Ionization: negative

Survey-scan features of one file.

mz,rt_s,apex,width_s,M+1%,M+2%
681.486,1032,1.5e1,4,-,-
637.133,1032,1.3e1,7,-,-
160.844,1032,1.2e1,8,-,-
511.339,1033,5.1e0,6,-,-
485.280,1033,3.2e1,7,-,-
925.209,1033,2.8e1,7,-,-
182.986,1033,1.4e1,4,-,-
162.834,1034,7.1e0,3,-,-
528.449,1034,1.3e1,5,-,-
368.966,1034,1.2e1,12,-,-
637.424,1034,6.2e0,4,-,-
612.464,1034,5.1e0,4,-,-
118.900,1035,3.4e1,27,-,-
713.162,1035,2.4e1,4,-,-
220.816,1035,2.1e1,3,-,-
698.468,1035,1.4e1,3,-,-
901.638,1035,1.2e1,4,-,-
437.330,1035,3.4e1,4,-,-
293.175,1035,1.8e1,8,-,-
926.231,1035,1.6e1,6,-,-
406.275,1036,4.1e1,4,-,-
527.439,1036,2.8e1,8,-,-
737.589,1036,1.0e1,5,-,-
672.542,1036,8.1e0,4,-,-
121.033,1036,6.1e0,6,-,-
495.334,1036,2.4e1,3,-,-
195.810,1036,9.2e0,5,-,-
132.871,1037,1.7e1,5,-,-
483.344,1037,1.2e1,4,-,-
765.463,1037,5.2e0,4,-,-
132.901,1037,2.7e1,9,-,-
238.830,1038,1.4e1,5,-,-
222.835,1039,2.2e1,9,-,-
573.417,1039,1.5e1,4,-,-
714.171,1039,1.3e1,4,-,-
1180.800,1039,7.1e0,4,-,-
312.835,1040,9.1e0,4,-,-
673.459,1040,7.1e0,4,-,-
712.544,1040,6.1e0,4,-,-
102.933,1040,1.5e1,10,-,-
